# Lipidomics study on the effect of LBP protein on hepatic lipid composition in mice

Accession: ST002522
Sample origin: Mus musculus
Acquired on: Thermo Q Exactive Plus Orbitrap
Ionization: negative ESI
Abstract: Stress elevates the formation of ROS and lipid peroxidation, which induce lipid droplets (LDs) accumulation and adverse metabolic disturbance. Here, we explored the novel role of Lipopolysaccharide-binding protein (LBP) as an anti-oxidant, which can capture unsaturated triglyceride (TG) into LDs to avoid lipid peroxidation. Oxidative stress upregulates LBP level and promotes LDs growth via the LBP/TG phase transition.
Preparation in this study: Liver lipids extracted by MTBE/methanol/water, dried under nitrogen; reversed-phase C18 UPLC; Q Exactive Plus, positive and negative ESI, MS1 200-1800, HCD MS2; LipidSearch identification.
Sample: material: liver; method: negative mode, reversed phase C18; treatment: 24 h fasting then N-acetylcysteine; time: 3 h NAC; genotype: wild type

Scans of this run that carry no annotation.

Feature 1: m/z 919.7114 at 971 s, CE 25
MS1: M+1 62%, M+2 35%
873.7065 / 352
741.6118 / 947
509.3699 / 233
395.9394 / 205
301.2188 / 999
168.0584 / 215

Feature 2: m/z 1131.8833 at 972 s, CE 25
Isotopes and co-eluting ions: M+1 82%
1131.8795 / 999
851.6369 / 684
431.3880 / 526
279.2333 / 822
231.2522 / 272
191.9275 / 204

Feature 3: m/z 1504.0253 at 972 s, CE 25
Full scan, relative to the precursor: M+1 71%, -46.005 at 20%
1504.0231 / 610
1154.3633 / 91
1116.9006 / 82
859.4937 / 94
782.3521 / 75
763.2781 / 76
723.4982 / 486
433.2342 / 185
415.2245 / 505
307.2648 / 426
301.2255 / 465
279.2325 / 999
236.8496 / 75
168.0470 / 73
152.9954 / 361
110.9410 / 69
79.1474 / 64
78.9577 / 295
76.8690 / 66
75.3176 / 67

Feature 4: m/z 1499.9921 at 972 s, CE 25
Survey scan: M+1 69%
1499.9883 / 999
1081.2711 / 115
881.4806 / 157
855.4509 / 179
591.2129 / 110
415.2261 / 343
307.2640 / 190
301.2304 / 289
281.2474 / 235
280.2342 / 123
279.2328 / 937
152.9949 / 476
78.9577 / 176

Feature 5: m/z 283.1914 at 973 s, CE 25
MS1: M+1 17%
265.1815 / 999
239.2002 / 548
221.1909 / 984

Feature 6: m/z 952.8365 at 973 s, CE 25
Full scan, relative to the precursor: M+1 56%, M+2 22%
568.4971 / 313
340.8326 / 282
301.2381 / 999
279.2328 / 917

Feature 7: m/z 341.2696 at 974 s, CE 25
319.1478 / 175
301.2162 / 961
297.2448 / 521
283.2649 / 342
281.0883 / 408
239.0409 / 441
140.9504 / 158
85.8982 / 150
75.0076 / 999

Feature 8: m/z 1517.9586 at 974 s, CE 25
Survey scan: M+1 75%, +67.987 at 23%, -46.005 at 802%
1492.7211 / 567
1449.9799 / 999
1265.2139 / 545
1252.8085 / 550
877.1969 / 570
301.2130 / 924
279.2343 / 740
267.2348 / 492
164.7792 / 415
98.2688 / 457

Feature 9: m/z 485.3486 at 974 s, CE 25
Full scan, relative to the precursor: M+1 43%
485.3524 / 583
451.2015 / 435
368.1136 / 458
313.2092 / 421
304.8044 / 495
227.7614 / 999
227.7389 / 615
198.7953 / 454
196.2075 / 413
195.1853 / 446
155.1967 / 413

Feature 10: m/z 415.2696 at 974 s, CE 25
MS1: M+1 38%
301.2149 / 999
287.1654 / 175
243.1048 / 185
238.9866 / 169
217.2079 / 197
113.0236 / 344

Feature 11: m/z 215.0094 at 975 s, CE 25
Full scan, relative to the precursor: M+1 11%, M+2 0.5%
215.0093 / 999
182.8587 / 6

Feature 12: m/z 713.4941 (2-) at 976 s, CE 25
713.4922 / 73
417.2401 / 85
415.2255 / 155
391.2239 / 173
301.2372 / 68
301.2005 / 65
283.2632 / 102
282.2521 / 81
281.2483 / 999
280.2371 / 97
279.2330 / 639
256.2357 / 71
255.2327 / 480
179.4326 / 43
152.9950 / 215
87.6510 / 46

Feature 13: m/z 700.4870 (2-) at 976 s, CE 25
1339.0724 / 92
1081.5469 / 79
700.4849 / 154
569.3722 / 101
415.2230 / 73
391.2265 / 303
282.2513 / 120
281.2489 / 874
279.2334 / 648
256.2362 / 121
255.2325 / 999
229.7911 / 72
165.2105 / 69
152.9951 / 213
150.6833 / 67
135.5773 / 65
127.5349 / 70

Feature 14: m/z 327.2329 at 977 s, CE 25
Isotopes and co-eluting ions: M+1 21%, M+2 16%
301.2178 / 999
283.2427 / 847
281.2498 / 419
110.9285 / 271
75.0074 / 414

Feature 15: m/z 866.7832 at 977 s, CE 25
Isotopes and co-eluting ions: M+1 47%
800.4644 / 181
720.3389 / 190
301.2354 / 704
283.2643 / 999
207.9444 / 172
166.9666 / 171
134.9467 / 182
84.0307 / 175

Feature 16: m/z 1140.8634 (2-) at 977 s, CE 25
2081.9099 / 198
713.9990 / 202
700.9873 / 249
627.7445 / 169
445.8571 / 201
391.2249 / 363
281.2481 / 999
279.2337 / 906
255.2326 / 665
231.2510 / 213
152.9949 / 192
87.6527 / 213
81.4912 / 175
79.2042 / 168
78.4499 / 157
76.0683 / 181

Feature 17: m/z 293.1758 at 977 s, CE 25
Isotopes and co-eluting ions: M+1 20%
293.1773 / 604
249.1854 / 105
236.1050 / 999
221.1543 / 668
220.1463 / 157
208.0638 / 43
193.1590 / 238

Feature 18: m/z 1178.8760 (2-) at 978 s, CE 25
2319.3320 / 251
1158.3540 / 198
760.7704 / 199
415.2224 / 250
403.2885 / 188
373.9579 / 183
358.0481 / 206
307.2629 / 354
301.2409 / 421
301.2016 / 402
281.2481 / 836
280.2356 / 226
279.2333 / 999
174.3964 / 177
152.9950 / 207
147.5961 / 177
121.1415 / 157
119.2045 / 172

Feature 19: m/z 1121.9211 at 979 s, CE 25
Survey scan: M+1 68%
1061.9014 / 999
779.6425 / 367
777.6276 / 259
301.2268 / 80
283.2639 / 129
281.2484 / 218
168.0426 / 137
117.9884 / 41
78.9578 / 42

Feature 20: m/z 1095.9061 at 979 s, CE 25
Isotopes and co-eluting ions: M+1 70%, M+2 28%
1035.8851 / 999
779.6435 / 490
753.6265 / 69
751.6160 / 58
301.2307 / 117
283.2641 / 44
281.2491 / 45
255.2329 / 245
168.0425 / 131
115.0976 / 41
78.9578 / 45

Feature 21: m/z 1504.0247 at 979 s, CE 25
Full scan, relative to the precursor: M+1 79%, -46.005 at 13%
1504.0250 / 772
920.0922 / 168
790.2049 / 156
723.4952 / 530
617.0411 / 149
439.2438 / 164
433.2359 / 261
415.2250 / 472
378.4767 / 173
362.7172 / 181
311.2960 / 157
307.2652 / 487
301.2100 / 293
283.2640 / 323
279.2324 / 999
230.5822 / 155
225.1958 / 160
223.7934 / 172
152.9948 / 738
143.7827 / 149
140.3631 / 145
139.4805 / 138
113.9754 / 201
78.9578 / 381
75.5341 / 179

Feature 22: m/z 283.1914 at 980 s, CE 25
265.1810 / 999
221.1911 / 765
209.9935 / 454
153.8685 / 524

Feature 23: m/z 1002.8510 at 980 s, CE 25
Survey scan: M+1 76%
622.3177 / 444
565.1423 / 460
491.0559 / 443
327.2325 / 999
327.1885 / 399
304.9361 / 385
231.1449 / 529

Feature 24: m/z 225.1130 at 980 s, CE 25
225.1125 / 999
207.1020 / 252
192.8899 / 298
181.1589 / 129
181.1230 / 286
180.9468 / 358
170.2226 / 118
164.8949 / 285
163.8865 / 175
137.0971 / 128
99.9248 / 188

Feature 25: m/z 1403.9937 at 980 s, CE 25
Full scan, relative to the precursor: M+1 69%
1403.9912 / 617
809.4785 / 63
729.5093 / 52
673.4821 / 654
417.2430 / 116
409.2358 / 199
391.2258 / 554
301.2448 / 63
301.2001 / 64
281.2483 / 514
256.2365 / 75
255.2327 / 999
152.9949 / 480
96.9688 / 44
78.9579 / 249

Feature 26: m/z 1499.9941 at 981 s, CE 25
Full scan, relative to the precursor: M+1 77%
1499.9976 / 818
881.4678 / 142
855.4553 / 164
790.3031 / 124
415.2256 / 204
301.2367 / 234
301.2023 / 156
281.2481 / 216
280.2355 / 133
279.2330 / 999
213.0452 / 120
152.9949 / 354
119.8496 / 131
78.9577 / 240

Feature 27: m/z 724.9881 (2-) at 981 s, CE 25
668.6619 / 69
415.2260 / 213
359.8711 / 62
301.2420 / 125
301.2042 / 98
299.4312 / 64
282.2505 / 85
281.2480 / 535
280.2376 / 260
279.2328 / 999
260.5062 / 68
173.8214 / 56
152.9948 / 134
91.0000 / 56
88.1468 / 56
87.6551 / 67

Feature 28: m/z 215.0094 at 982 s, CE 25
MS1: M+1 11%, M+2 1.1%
215.0093 / 999
182.8602 / 7

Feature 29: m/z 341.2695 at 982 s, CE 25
301.2385 / 260
297.2443 / 664
283.2645 / 323
281.0882 / 669
239.0410 / 552
75.0076 / 999

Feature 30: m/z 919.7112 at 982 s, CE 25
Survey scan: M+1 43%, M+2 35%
873.6964 / 336
741.6093 / 918
301.2201 / 999
254.8117 / 151
237.1685 / 154
168.0503 / 155
120.9311 / 143

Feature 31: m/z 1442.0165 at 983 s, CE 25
640.9391 / 392
477.4104 / 459
301.2318 / 999
279.2311 / 581
269.2504 / 360
197.2159 / 394

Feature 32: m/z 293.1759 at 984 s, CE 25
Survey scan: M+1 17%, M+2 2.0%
293.1775 / 599
249.1858 / 91
236.1050 / 999
221.1543 / 686
220.1464 / 167
208.0642 / 78
193.1593 / 159

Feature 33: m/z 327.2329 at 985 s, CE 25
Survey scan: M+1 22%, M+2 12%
308.2598 / 288
301.2317 / 343
283.2429 / 999
168.0515 / 391
149.1148 / 252
104.9050 / 294
103.0036 / 293
75.0074 / 543

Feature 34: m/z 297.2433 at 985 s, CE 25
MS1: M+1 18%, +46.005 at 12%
297.2428 / 999
279.8278 / 29

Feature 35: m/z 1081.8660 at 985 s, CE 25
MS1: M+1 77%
1081.8589 / 999
825.6312 / 826
448.0775 / 361
403.3584 / 407
332.7558 / 279
281.2509 / 305
280.2356 / 369
279.2322 / 417
255.2333 / 959
230.1635 / 341
110.9427 / 343

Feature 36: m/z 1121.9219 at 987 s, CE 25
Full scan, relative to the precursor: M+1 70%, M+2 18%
1061.9022 / 999
1055.7117 / 138
779.6451 / 254
564.2103 / 140
301.2180 / 477
283.2616 / 143
281.2481 / 238
168.0439 / 263

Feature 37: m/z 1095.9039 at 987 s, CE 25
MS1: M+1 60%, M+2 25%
1035.8796 / 999
779.6438 / 393
402.1176 / 149
301.2389 / 446
301.1964 / 305
280.2058 / 155
255.2335 / 220
168.0443 / 211
144.8991 / 141

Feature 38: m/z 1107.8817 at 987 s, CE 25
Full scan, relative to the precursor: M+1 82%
1107.8817 / 999
851.6453 / 363
823.6133 / 405
704.4479 / 81
530.9114 / 73
434.8061 / 84
431.3903 / 179
403.3578 / 184
301.2122 / 219
283.2643 / 247
279.2333 / 343
255.2319 / 249
214.0794 / 71

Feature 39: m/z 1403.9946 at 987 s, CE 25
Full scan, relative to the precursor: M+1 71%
1403.9913 / 636
809.4730 / 68
729.5107 / 79
673.6072 / 43
673.4818 / 696
417.2414 / 97
409.2351 / 219
391.2258 / 538
301.2357 / 48
281.2484 / 480
256.2360 / 50
255.2327 / 999
152.9950 / 444
96.9690 / 45
78.9579 / 281

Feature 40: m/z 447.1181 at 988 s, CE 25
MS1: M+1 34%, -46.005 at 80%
401.1105 / 999
301.2255 / 859
164.1976 / 837
157.1703 / 921
